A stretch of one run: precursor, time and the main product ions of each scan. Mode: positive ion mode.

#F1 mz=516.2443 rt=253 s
516.248 ... 100
141.051 ... 21
355.193 ... 18
297.820 ... 17
131.048 ... 16
127.034 ... 16
129.051 ... 15
363.876 ... 15
128.038 ... 15
315.151 ... 15
196.023 ... 14
259.973 ... 14
136.973 ... 14
209.093 ... 14
359.029 ... 14
315.187 ... 14
421.122 ... 13
478.831 ... 13
384.220 ... 13
365.868 ... 13
383.814 ... 13
109.104 ... 12
138.135 ... 12
184.203 ... 12
473.251 ... 12
359.109 ... 11
236.137 ... 11
387.206 ... 11
230.906 ... 11
455.243 ... 11
196.107 ... 10
237.009 ... 10
453.253 ... 10
202.057 ... 10
349.128 ... 10
474.256 ... 10

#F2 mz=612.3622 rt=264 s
104.108 ... 100
433.894 ... 45
285.090 ... 43
223.086 ... 41
226.161 ... 38
347.186 ... 37
592.343 ... 37
196.140 ... 36
452.203 ... 35
395.960 ... 35
448.157 ... 35
610.367 ... 35
201.048 ... 34
132.101 ... 33
577.863 ... 33
597.357 ... 33
129.103 ... 32
380.026 ... 32
167.073 ... 32
227.138 ... 32
175.111 ... 31
236.167 ... 31
306.151 ... 30
395.386 ... 30
283.214 ... 30
596.360 ... 30
469.005 ... 29
556.353 ... 29
452.816 ... 28
553.231 ... 27
388.220 ... 26
130.079 ... 26
135.009 ... 25
466.229 ... 25
589.943 ... 25
594.359 ... 24

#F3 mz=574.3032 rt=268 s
184.072 ... 100
125.002 ... 15
371.888 ... 14
107.966 ... 13
191.109 ... 12
538.288 ... 12
104.105 ... 12
321.161 ... 11
186.077 ... 11
158.973 ... 11
185.080 ... 11
352.057 ... 10
468.815 ... 10
243.909 ... 9
253.171 ... 9
504.847 ... 9
402.865 ... 9
157.042 ... 9
175.003 ... 9
309.184 ... 9
113.060 ... 9
303.157 ... 8
304.919 ... 8
341.157 ... 8
356.898 ... 8
410.861 ... 8
514.150 ... 8
565.052 ... 8
194.080 ... 8
451.484 ... 8
457.240 ... 8
520.282 ... 7
345.949 ... 7
435.861 ... 7
255.749 ... 7
330.103 ... 7

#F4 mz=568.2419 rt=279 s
277.181 ... 100
351.217 ... 51
383.245 ... 38
249.186 ... 25
278.184 ... 22
352.223 ... 19
221.191 ... 19
138.062 ... 12
137.061 ... 12
565.261 ... 10
162.102 ... 10
305.138 ... 10
306.255 ... 10
355.036 ... 9
480.993 ... 9
199.093 ... 9
175.050 ... 8
279.184 ... 8
256.293 ... 8
173.021 ... 8
101.020 ... 8
132.100 ... 8
171.097 ... 8
491.230 ... 8
529.781 ... 8
207.126 ... 7
444.085 ... 7
155.100 ... 7
242.160 ... 7
283.154 ... 7
161.131 ... 7
384.251 ... 7
385.260 ... 7
495.075 ... 7
566.268 ... 7
175.107 ... 7

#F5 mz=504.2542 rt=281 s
227.168 ... 100
378.673 ... 96
162.022 ... 88
341.185 ... 81
98.069 ... 79
249.137 ... 79
489.286 ... 77
237.070 ... 73
115.058 ... 71
488.305 ... 71
121.099 ... 70
144.059 ... 70
163.031 ... 70
382.680 ... 70
137.096 ... 69
149.131 ... 69
233.025 ... 68
439.779 ... 66
471.763 ... 66
181.156 ... 64
238.150 ... 64
179.047 ... 60
238.178 ... 60
472.143 ... 60
263.085 ... 59
343.195 ... 59
368.087 ... 59
105.068 ... 58
381.000 ... 58
216.083 ... 56
319.192 ... 56
265.058 ... 54
384.856 ... 54
360.917 ... 53
181.054 ... 51
442.270 ... 51

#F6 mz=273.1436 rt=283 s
235.129 ... 100
244.132 ... 83
107.084 ... 72
203.092 ... 56
105.071 ... 42
231.142 ... 35
223.148 ... 35
117.999 ... 33
245.133 ... 33
116.029 ... 32
214.130 ... 32
262.141 ... 32
219.104 ... 31
245.157 ... 31
205.897 ... 31
254.147 ... 31

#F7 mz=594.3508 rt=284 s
576.357 ... 100
104.108 ... 89
577.352 ... 88
558.345 ... 59
559.349 ... 42
386.216 ... 39
481.286 ... 34
132.103 ... 32
578.367 ... 31
456.272 ... 31
577.438 ... 24
329.203 ... 23
288.920 ... 23
533.842 ... 23
172.116 ... 22
306.161 ... 22
438.245 ... 22
287.116 ... 21
468.845 ... 21
548.350 ... 21
346.197 ... 20
535.154 ... 20
158.968 ... 19
178.108 ... 19
494.269 ... 19
387.231 ... 18
220.928 ... 18
352.251 ... 18
373.056 ... 17
576.028 ... 17
500.567 ... 16
592.353 ... 16
107.966 ... 16
368.213 ... 16
519.239 ... 16
524.304 ... 16

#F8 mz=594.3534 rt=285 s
576.351 ... 100
104.108 ... 55
577.355 ... 50
578.354 ... 34
178.107 ... 29
558.352 ... 26
132.103 ... 26
307.151 ... 19
558.340 ... 19
441.229 ... 19
507.986 ... 18
105.105 ... 18
191.144 ... 17
231.096 ... 17
398.137 ... 16
423.191 ... 16
232.178 ... 15
199.114 ... 15
456.274 ... 15
337.206 ... 15
149.017 ... 14
282.749 ... 14
305.980 ... 14
350.904 ... 14
458.901 ... 14
184.073 ... 14
325.074 ... 14
405.217 ... 14
592.372 ... 14
346.185 ... 13
581.658 ... 13
266.060 ... 13
380.258 ... 13
417.230 ... 13
107.966 ... 12
508.277 ... 12

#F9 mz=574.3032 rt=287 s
184.073 ... 100
228.135 ... 16
258.016 ... 14
442.375 ... 13
211.092 ... 13
499.846 ... 13
145.069 ... 12
185.071 ... 12
331.090 ... 11
552.819 ... 11
572.246 ... 11
251.129 ... 11
119.084 ... 10
258.102 ... 10
294.067 ... 10
331.833 ... 9
415.180 ... 9
181.027 ... 9
245.020 ... 9
258.205 ... 9
286.153 ... 9
441.262 ... 9
408.919 ... 8
526.255 ... 8
224.936 ... 8
363.143 ... 8
249.187 ... 7
434.765 ... 7
438.853 ... 7
375.184 ... 7
481.565 ... 6
150.114 ... 6
571.261 ... 6
288.923 ... 5
426.365 ... 4

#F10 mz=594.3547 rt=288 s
594.357 ... 100
592.344 ... 37
576.352 ... 32
104.107 ... 30
577.347 ... 25
149.136 ... 21
559.351 ... 20
347.116 ... 20
92.034 ... 19
413.220 ... 18
431.886 ... 18
493.221 ... 18
314.844 ... 17
308.160 ... 16
105.113 ... 16
306.156 ... 16
188.958 ... 16
464.122 ... 16
537.218 ... 16
578.349 ... 16
577.299 ... 14
574.334 ... 14
336.151 ... 14
413.297 ... 13
226.135 ... 13
537.103 ... 12
253.950 ... 12
346.167 ... 12
411.244 ... 12
591.288 ... 12
387.974 ... 11
539.508 ... 11
122.027 ... 11
139.112 ... 11
500.394 ... 11
205.038 ... 10

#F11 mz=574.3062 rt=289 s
184.073 ... 100
441.484 ... 21
325.089 ... 13
129.103 ... 13
317.094 ... 12
394.880 ... 12
97.031 ... 12
104.128 ... 11
136.085 ... 11
493.818 ... 11
571.342 ... 11
170.068 ... 11
333.165 ... 11
125.000 ... 11
227.129 ... 11
407.142 ... 11
159.116 ... 10
391.195 ... 10
185.080 ... 10
321.136 ... 9
403.864 ... 9
558.204 ... 9
128.031 ... 9
222.935 ... 9
357.071 ... 9
436.942 ... 9
478.273 ... 9
375.859 ... 9
385.203 ... 9
533.438 ... 9
213.109 ... 9
237.116 ... 8
372.894 ... 8
401.229 ... 8
421.788 ... 8
513.220 ... 8

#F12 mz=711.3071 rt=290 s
267.081 ... 100
113.060 ... 96
187.072 ... 96
309.114 ... 87
433.103 ... 84
123.076 ... 80
403.040 ... 80
502.863 ... 72
275.128 ... 71
376.913 ... 71
615.134 ... 71
163.071 ... 70
364.651 ... 70
393.884 ... 67
141.103 ... 64
334.059 ... 62
431.443 ... 62
529.740 ... 62
506.816 ... 61
590.804 ... 61
426.214 ... 59
129.100 ... 58
529.872 ... 58
646.785 ... 58
235.135 ... 56
435.342 ... 56
543.347 ... 56
589.296 ... 56
609.899 ... 56
631.231 ... 54
700.414 ... 52
412.173 ... 51
696.969 ... 51
440.068 ... 49
440.870 ... 49
709.100 ... 48

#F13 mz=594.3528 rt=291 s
104.107 ... 100
576.352 ... 59
592.348 ... 40
132.099 ... 32
346.849 ... 20
234.040 ... 19
180.107 ... 18
287.062 ... 18
318.119 ... 18
209.920 ... 18
311.171 ... 18
178.109 ... 17
219.098 ... 17
239.122 ... 16
474.876 ... 16
146.087 ... 16
295.150 ... 16
414.228 ... 16
427.221 ... 16
577.354 ... 15
301.060 ... 15
303.937 ... 15
339.035 ... 15
462.857 ... 15
144.064 ... 15
333.165 ... 14
579.386 ... 14
158.965 ... 14
535.342 ... 14
133.102 ... 13
508.802 ... 13
375.207 ... 13
386.211 ... 13
497.877 ... 13
123.041 ... 12
413.211 ... 12

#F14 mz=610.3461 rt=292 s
524.283 ... 100
525.284 ... 37
526.300 ... 23
139.093 ... 19
589.798 ... 18
157.057 ... 18
132.102 ... 17
496.306 ... 16
293.147 ... 16
323.179 ... 16
229.155 ... 15
250.118 ... 15
480.234 ... 15
524.360 ... 15
592.354 ... 15
438.278 ... 14
386.266 ... 14
104.107 ... 13
406.809 ... 13
119.086 ... 13
149.136 ... 13
197.131 ... 13
276.907 ... 13
301.167 ... 13
360.256 ... 13
497.815 ... 13
106.045 ... 13
204.090 ... 13
346.193 ... 13
477.155 ... 12
608.278 ... 12
173.128 ... 12
293.119 ... 12
349.210 ... 12
196.034 ... 12
248.158 ... 12

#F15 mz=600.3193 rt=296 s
184.072 ... 100
139.079 ... 14
181.078 ... 14
158.970 ... 14
147.116 ... 13
182.947 ... 13
366.843 ... 13
450.934 ... 13
432.854 ... 12
185.077 ... 12
473.034 ... 12
537.338 ... 11
490.189 ... 11
505.016 ... 11
133.097 ... 11
191.152 ... 11
362.836 ... 11
336.866 ... 10
395.172 ... 10
386.168 ... 10
449.848 ... 10
419.159 ... 10
539.235 ... 10
173.018 ... 10
353.062 ... 10
600.323 ... 10
302.114 ... 10
348.920 ... 9
549.282 ... 9
251.912 ... 8
125.007 ... 8
249.086 ... 8
539.319 ... 8
159.098 ... 8
379.122 ... 8
417.182 ... 8

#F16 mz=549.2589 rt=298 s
549.265 ... 100
439.154 ... 17
387.206 ... 14
547.279 ... 10
371.033 ... 9
358.123 ... 8
340.294 ... 8
104.107 ... 8
303.188 ... 8
137.057 ... 8
186.050 ... 8
251.180 ... 8
201.035 ... 7
179.075 ... 7
371.220 ... 7
395.149 ... 7
313.165 ... 7
447.240 ... 6
249.146 ... 6
255.119 ... 6
388.895 ... 6
116.042 ... 5
169.085 ... 5
262.937 ... 5
280.952 ... 5
423.834 ... 5
123.083 ... 5
184.076 ... 5
273.069 ... 5
463.560 ... 5
395.477 ... 5
133.972 ... 5
388.214 ... 5
437.866 ... 5
521.268 ... 5
185.042 ... 5

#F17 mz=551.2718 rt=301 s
549.267 ... 100
442.171 ... 27
441.175 ... 24
312.099 ... 18
493.279 ... 18
115.966 ... 17
477.686 ... 17
385.965 ... 17
462.075 ... 16
414.184 ... 16
211.121 ... 15
354.013 ... 14
548.291 ... 14
164.919 ... 13
475.245 ... 12
275.039 ... 12
548.253 ... 12
345.124 ... 12
443.188 ... 11
493.920 ... 11
331.093 ... 11
399.150 ... 11
171.102 ... 11
387.198 ... 11
401.943 ... 11
427.254 ... 11
534.270 ... 11
428.237 ... 11
459.874 ... 11
307.162 ... 11
373.142 ... 11
235.071 ... 10
367.194 ... 10
375.832 ... 10
350.163 ... 10
463.238 ... 10

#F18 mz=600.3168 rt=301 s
184.072 ... 100
185.074 ... 22
173.131 ... 16
257.212 ... 12
183.183 ... 11
200.048 ... 10
113.098 ... 10
155.106 ... 10
207.112 ... 10
363.261 ... 10
125.000 ... 9
345.232 ... 9
362.253 ... 9
157.099 ... 9
412.836 ... 9
185.136 ... 9
211.147 ... 9
109.098 ... 8
151.113 ... 8
216.074 ... 8
241.080 ... 8
455.124 ... 8
104.104 ... 8
137.097 ... 8
186.075 ... 8
402.166 ... 8
440.815 ... 8
441.522 ... 8
119.084 ... 8
288.176 ... 8
147.118 ... 8
218.015 ... 8
229.155 ... 8
350.137 ... 8
283.912 ... 7
295.157 ... 7

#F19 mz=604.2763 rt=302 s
184.073 ... 100
185.076 ... 32
137.097 ... 27
159.116 ... 18
237.184 ... 18
155.110 ... 16
487.290 ... 15
281.169 ... 14
151.116 ... 14
147.111 ... 14
211.170 ... 14
339.303 ... 14
401.267 ... 14
104.105 ... 13
107.079 ... 13
231.138 ... 13
506.202 ... 13
233.155 ... 13
457.164 ... 13
420.271 ... 13
440.983 ... 13
215.145 ... 12
247.171 ... 12
567.325 ... 12
252.181 ... 12
400.719 ... 12
95.087 ... 12
139.115 ... 12
401.197 ... 12
423.224 ... 12
133.099 ... 11
245.151 ... 11
152.113 ... 11
166.133 ... 11
189.130 ... 11
203.142 ... 11

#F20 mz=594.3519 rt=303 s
104.105 ... 100
132.100 ... 66
184.072 ... 37
576.344 ... 30
592.344 ... 25
433.973 ... 23
285.080 ... 22
399.425 ... 21
105.108 ... 21
540.975 ... 21
129.055 ... 20
381.206 ... 20
416.222 ... 20
507.291 ... 20
336.191 ... 19
349.005 ... 19
123.076 ... 18
205.024 ... 18
107.970 ... 18
424.912 ... 18
229.080 ... 17
125.020 ... 17
335.221 ... 17
423.244 ... 17
430.229 ... 17
237.923 ... 16
419.095 ... 16
169.085 ... 15
363.166 ... 15
468.182 ... 15
179.113 ... 15
179.958 ... 15
199.179 ... 15
236.100 ... 15
591.274 ... 15
396.780 ... 15

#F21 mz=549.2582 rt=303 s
547.251 ... 100
235.068 ... 46
367.327 ... 43
184.068 ... 40
104.107 ... 39
360.146 ... 39
428.979 ... 38
534.339 ... 38
259.084 ... 37
289.147 ... 37
359.090 ... 36
328.922 ... 36
387.197 ... 34
294.952 ... 33
115.965 ... 32
197.072 ... 32
184.041 ... 31
331.109 ... 31
107.966 ... 30
125.067 ... 30
358.109 ... 30
211.020 ... 30
294.085 ... 30
383.857 ... 30
433.057 ... 30
221.088 ... 29
149.092 ... 28
455.166 ... 28
414.192 ... 28
465.271 ... 28
435.180 ... 27
211.089 ... 27
347.891 ... 26
356.173 ... 26
327.019 ... 25
376.160 ... 25

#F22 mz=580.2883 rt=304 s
397.235 ... 100
521.228 ... 32
146.980 ... 26
522.217 ... 19
522.247 ... 19
398.241 ... 18
203.147 ... 15
385.410 ... 14
188.928 ... 14
577.161 ... 14
203.071 ... 13
399.236 ... 13
398.124 ... 13
395.224 ... 13
104.105 ... 13
523.242 ... 13
343.215 ... 12
371.220 ... 12
533.167 ... 12
397.300 ... 12
322.214 ... 12
397.800 ... 12
536.384 ... 12
237.144 ... 11
434.927 ... 11
537.071 ... 11
577.357 ... 11
398.042 ... 11
488.191 ... 11
264.058 ... 10
449.794 ... 10
384.345 ... 10
296.061 ... 10
351.180 ... 10
482.238 ... 10
317.941 ... 10

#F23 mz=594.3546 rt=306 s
594.363 ... 100
379.251 ... 28
104.106 ... 25
305.216 ... 18
133.099 ... 17
576.370 ... 16
398.360 ... 11
173.099 ... 10
423.232 ... 10
132.101 ... 10
403.855 ... 10
412.234 ... 10
135.086 ... 10
189.133 ... 10
335.192 ... 10
370.132 ... 10
112.053 ... 9
357.142 ... 9
558.349 ... 9
261.069 ... 9
537.301 ... 9
576.276 ... 9
592.416 ... 9
575.340 ... 9
300.926 ... 9
341.117 ... 8
439.141 ... 8
479.266 ... 8
320.081 ... 8
457.172 ... 8
301.002 ... 8
574.338 ... 8
305.907 ... 8
306.212 ... 8
443.246 ... 8
202.057 ... 8

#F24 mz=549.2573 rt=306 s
547.244 ... 100
388.217 ... 46
387.204 ... 43
534.342 ... 43
547.335 ... 39
317.151 ... 37
125.022 ... 33
136.052 ... 32
107.965 ... 30
178.160 ... 30
229.071 ... 30
243.077 ... 29
365.191 ... 29
364.244 ... 29
509.822 ... 29
204.062 ... 28
289.262 ... 28
107.089 ... 28
117.955 ... 28
385.195 ... 28
341.907 ... 27
96.019 ... 26
132.105 ... 26
344.887 ... 26
336.873 ... 25
185.055 ... 25
295.174 ... 25
249.112 ... 24
316.127 ... 24
359.127 ... 24
267.107 ... 24
471.901 ... 24
268.987 ... 23
259.072 ... 22
263.124 ... 20
516.151 ... 20

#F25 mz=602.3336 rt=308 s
184.073 ... 100
155.112 ... 20
369.141 ... 20
175.113 ... 20
350.896 ... 20
104.108 ... 19
321.832 ... 19
481.185 ... 19
107.089 ... 18
151.114 ... 17
163.145 ... 17
157.099 ... 17
189.127 ... 17
265.081 ... 17
300.194 ... 17
403.812 ... 17
197.078 ... 16
194.932 ... 16
269.192 ... 16
401.196 ... 16
347.167 ... 15
474.893 ... 15
171.114 ... 15
184.128 ... 15
133.065 ... 15
311.063 ... 15
331.051 ... 15
539.309 ... 15
584.325 ... 15
329.235 ... 14
341.113 ... 14
564.706 ... 14
566.320 ... 14
260.166 ... 14
315.201 ... 14
419.143 ... 14

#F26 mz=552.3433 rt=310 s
104.108 ... 100
534.343 ... 86
132.102 ... 59
184.073 ... 47
535.351 ... 37
306.163 ... 23
178.108 ... 19
549.268 ... 17
362.217 ... 13
452.994 ... 12
521.767 ... 11
443.254 ... 11
508.353 ... 11
179.104 ... 11
382.197 ... 11
105.103 ... 11
363.212 ... 11
321.896 ... 10
539.836 ... 10
352.243 ... 10
429.205 ... 10
223.089 ... 10
195.096 ... 9
219.018 ... 9
361.204 ... 9
471.897 ... 9
178.067 ... 9
260.930 ... 9
301.827 ... 9
369.191 ... 9
375.022 ... 9
550.351 ... 9
404.208 ... 8
252.136 ... 8
475.292 ... 8
159.003 ... 8

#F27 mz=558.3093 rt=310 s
184.072 ... 100
104.108 ... 32
185.073 ... 16
540.311 ... 12
357.131 ... 10
145.102 ... 9
187.018 ... 9
378.855 ... 8
105.107 ... 8
135.113 ... 8
196.093 ... 8
306.147 ... 8
239.242 ... 8
103.044 ... 8
125.022 ... 8
374.241 ... 8
241.213 ... 7
125.000 ... 7
251.170 ... 7
404.228 ... 7
292.061 ... 7
303.236 ... 7
132.989 ... 7
158.970 ... 7
408.910 ... 7
384.063 ... 7
541.345 ... 7
184.893 ... 6
181.024 ... 6
185.125 ... 6
522.927 ... 6
391.135 ... 6
308.887 ... 6
556.385 ... 6
521.754 ... 6
207.132 ... 6

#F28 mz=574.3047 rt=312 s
184.071 ... 100
560.370 ... 34
513.245 ... 27
515.277 ... 22
427.521 ... 21
253.186 ... 19
362.249 ... 19
147.113 ... 18
193.114 ... 18
124.998 ... 17
395.216 ... 16
210.046 ... 16
391.246 ... 16
555.269 ... 16
104.109 ... 16
516.265 ... 16
120.079 ... 15
183.116 ... 15
192.937 ... 15
185.081 ... 15
471.244 ... 15
186.077 ... 14
380.888 ... 14
291.157 ... 14
251.098 ... 13
339.193 ... 13
405.201 ... 13
478.783 ... 13
176.118 ... 13
487.250 ... 13
470.217 ... 13
375.165 ... 12
414.917 ... 12
328.943 ... 11
406.825 ... 11
430.196 ... 11

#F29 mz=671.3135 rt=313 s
347.205 ... 100
505.003 ... 88
344.156 ... 87
397.312 ... 85
669.365 ... 85
468.139 ... 83
426.826 ... 80
215.177 ... 78
254.068 ... 78
611.261 ... 77
393.272 ... 75
454.848 ... 75
441.952 ... 71
122.107 ... 70
651.821 ... 70
426.181 ... 65
411.244 ... 64
598.053 ... 62
604.265 ... 62
104.109 ... 61
340.863 ... 61
363.155 ... 61
512.269 ... 58
667.718 ... 58
533.833 ... 57
364.871 ... 55
414.034 ... 54
414.256 ... 54
454.797 ... 52
403.272 ... 51
509.283 ... 51
657.846 ... 51
471.141 ... 49
621.751 ... 49
198.076 ... 46
386.122 ... 46

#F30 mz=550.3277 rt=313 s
550.334 ... 100
104.108 ... 91
132.100 ... 61
534.333 ... 17
133.104 ... 17
431.212 ... 16
535.359 ... 16
127.037 ... 14
254.090 ... 14
327.051 ... 12
331.073 ... 12
521.845 ... 12
152.951 ... 12
465.868 ... 12
175.105 ... 12
368.858 ... 12
233.000 ... 11
189.095 ... 11
263.120 ... 11
255.093 ... 11
117.960 ... 10
413.269 ... 10
541.287 ... 10
547.267 ... 9
247.137 ... 9
250.001 ... 9
184.068 ... 9
372.863 ... 9
205.086 ... 9
351.206 ... 9
394.828 ... 9
400.041 ... 9
312.965 ... 9
235.101 ... 8
197.083 ... 8
181.078 ... 8

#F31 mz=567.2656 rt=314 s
442.242 ... 100
443.251 ... 44
372.206 ... 20
132.099 ... 19
360.826 ... 18
205.086 ... 17
456.419 ... 17
360.216 ... 17
249.145 ... 16
552.351 ... 16
323.143 ... 16
442.099 ... 16
201.034 ... 15
266.190 ... 15
358.120 ... 15
435.246 ... 15
208.032 ... 14
262.930 ... 14
296.198 ... 14
118.083 ... 14
373.902 ... 14
176.094 ... 14
551.313 ... 14
135.003 ... 13
353.129 ... 13
264.932 ... 13
428.134 ... 13
467.145 ... 13
550.347 ... 13
507.192 ... 13
185.038 ... 12
349.258 ... 12
389.131 ... 12
225.109 ... 12
295.150 ... 12
104.108 ... 11

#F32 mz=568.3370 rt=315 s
442.243 ... 100
443.247 ... 33
104.109 ... 20
361.208 ... 17
444.248 ... 15
132.103 ... 13
184.068 ... 12
379.200 ... 12
213.042 ... 12
565.293 ... 12
118.090 ... 11
401.213 ... 11
410.788 ... 10
109.098 ... 10
288.934 ... 10
185.050 ... 10
273.161 ... 10
384.270 ... 10
392.846 ... 10
321.903 ... 10
328.121 ... 10
437.175 ... 10
134.105 ... 9
190.062 ... 9
201.048 ... 9
351.188 ... 9
383.257 ... 9
157.096 ... 9
296.153 ... 9
440.845 ... 9
146.993 ... 8
471.175 ... 8
528.348 ... 8
534.341 ... 8
295.031 ... 8
550.325 ... 8

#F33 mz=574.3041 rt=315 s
184.072 ... 100
418.846 ... 13
158.964 ... 13
449.203 ... 13
301.181 ... 12
279.183 ... 12
368.190 ... 12
367.167 ... 11
395.893 ... 11
137.003 ... 11
448.208 ... 11
496.200 ... 10
469.229 ... 10
135.007 ... 10
184.006 ... 9
357.895 ... 9
541.322 ... 9
489.317 ... 9
519.216 ... 9
560.393 ... 9
467.179 ... 8
251.123 ... 8
262.070 ... 8
558.091 ... 8
353.246 ... 8
560.352 ... 8
527.214 ... 7
325.121 ... 7
299.109 ... 7
445.264 ... 7
472.823 ... 7
507.291 ... 7
480.186 ... 7
290.071 ... 7
334.868 ... 6
343.193 ... 6

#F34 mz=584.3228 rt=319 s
184.072 ... 100
186.080 ... 23
104.106 ... 18
443.024 ... 13
182.089 ... 12
565.222 ... 11
255.182 ... 11
391.309 ... 10
244.093 ... 9
385.285 ... 9
521.299 ... 9
253.199 ... 9
123.116 ... 8
185.077 ... 8
582.436 ... 8
184.192 ... 8
241.197 ... 8
413.260 ... 8
106.051 ... 7
293.140 ... 7
329.163 ... 7
187.088 ... 7
217.163 ... 7
285.076 ... 7
442.995 ... 7
125.015 ... 7
239.103 ... 7
522.249 ... 7
407.246 ... 7
179.067 ... 7
183.812 ... 7
187.111 ... 7
256.908 ... 7
476.143 ... 6
121.101 ... 6
291.150 ... 6

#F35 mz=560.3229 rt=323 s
184.073 ... 100
185.070 ... 32
193.078 ... 21
270.098 ... 18
253.098 ... 17
338.175 ... 16
258.909 ... 15
493.310 ... 14
280.962 ... 14
386.314 ... 14
429.173 ... 14
187.018 ... 13
250.880 ... 13
408.408 ... 13
309.143 ... 13
136.975 ... 12
533.264 ... 12
549.269 ... 12
173.037 ... 12
206.194 ... 12
195.113 ... 11
383.090 ... 11
451.911 ... 11
326.846 ... 11
368.072 ... 11
544.332 ... 11
301.092 ... 11
104.103 ... 10
277.175 ... 10
217.120 ... 10
373.163 ... 9
428.275 ... 9
542.305 ... 9
341.161 ... 8
418.248 ... 8
448.221 ... 8

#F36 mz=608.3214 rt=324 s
425.267 ... 100
423.249 ... 42
547.243 ... 41
207.997 ... 37
548.251 ... 34
549.255 ... 31
146.981 ... 29
104.106 ... 27
426.271 ... 24
290.207 ... 20
401.105 ... 19
238.067 ... 18
451.852 ... 18
376.195 ... 18
95.048 ... 17
243.158 ... 17
521.209 ... 16
465.241 ... 15
243.065 ... 15
315.049 ... 15
393.288 ... 15
407.254 ... 15
548.360 ... 15
377.203 ... 15
531.188 ... 14
269.098 ... 14
403.864 ... 14
149.133 ... 13
425.893 ... 13
245.017 ... 13
422.238 ... 13
193.059 ... 12
493.194 ... 12
270.016 ... 12
360.127 ... 12
163.074 ... 12

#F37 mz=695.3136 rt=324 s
291.154 ... 100
530.138 ... 86
243.953 ... 80
425.281 ... 79
225.094 ... 75
534.261 ... 74
141.058 ... 71
465.198 ... 71
245.123 ... 69
533.865 ... 69
629.267 ... 67
238.120 ... 65
437.188 ... 65
337.052 ... 64
557.762 ... 64
135.000 ... 63
172.072 ... 63
267.129 ... 63
393.179 ... 63
251.164 ... 62
319.217 ... 62
492.850 ... 62
411.272 ... 61
427.208 ... 61
471.914 ... 61
427.151 ... 60
568.330 ... 58
373.213 ... 57
657.636 ... 57
310.168 ... 56
423.252 ... 56
493.681 ... 56
259.204 ... 55
372.925 ... 55
134.042 ... 54
234.135 ... 54

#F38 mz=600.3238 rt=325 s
184.073 ... 100
541.277 ... 42
474.215 ... 29
540.273 ... 28
421.228 ... 26
539.255 ... 25
542.275 ... 23
357.673 ... 22
104.109 ... 17
230.244 ... 17
252.152 ... 17
185.082 ... 17
239.088 ... 16
425.244 ... 15
586.372 ... 14
354.170 ... 14
179.104 ... 14
379.196 ... 14
193.892 ... 13
495.229 ... 13
497.105 ... 13
562.321 ... 13
202.062 ... 13
451.183 ... 13
497.224 ... 13
497.815 ... 13
227.117 ... 12
490.260 ... 12
439.241 ... 12
445.860 ... 12
543.296 ... 12
325.117 ... 11
439.387 ... 11
456.228 ... 11
265.110 ... 11
540.238 ... 11

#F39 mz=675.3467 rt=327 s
351.254 ... 100
259.203 ... 87
333.242 ... 45
161.133 ... 44
241.195 ... 40
242.197 ... 37
159.117 ... 30
175.150 ... 28
119.088 ... 27
260.206 ... 26
177.126 ... 25
121.101 ... 24
163.057 ... 23
673.335 ... 22
352.251 ... 22
181.121 ... 21
278.219 ... 21
131.084 ... 21
135.116 ... 20
215.180 ... 19
117.070 ... 19
171.118 ... 18
147.120 ... 17
173.130 ... 17
163.148 ... 17
229.194 ... 17
136.121 ... 16
145.048 ... 16
163.109 ... 16
277.214 ... 15
496.307 ... 15
199.150 ... 14
495.296 ... 14
185.128 ... 13
281.181 ... 13
149.130 ... 13

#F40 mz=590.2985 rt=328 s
405.298 ... 100
406.298 ... 48
468.260 ... 36
184.071 ... 29
331.262 ... 27
173.019 ... 25
289.217 ... 23
418.295 ... 20
375.288 ... 14
186.084 ... 13
175.144 ... 11
357.276 ... 11
179.145 ... 10
387.286 ... 10
503.283 ... 9
91.057 ... 9
175.105 ... 9
104.108 ... 9
349.275 ... 9
319.227 ... 8
191.150 ... 8
357.165 ... 8
349.146 ... 8
242.042 ... 8
337.242 ... 8
176.166 ... 8
207.172 ... 8
293.215 ... 8
132.102 ... 7
215.045 ... 7
398.276 ... 7
537.555 ... 7
123.043 ... 7
251.198 ... 7
372.295 ... 7
134.098 ... 7

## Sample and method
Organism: Acropora yongei
MS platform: maXis
Material: coral tissue extract
Extract: 70% methanol
Method: C18 UPLC, positive ESI, maXis Q-TOF
Data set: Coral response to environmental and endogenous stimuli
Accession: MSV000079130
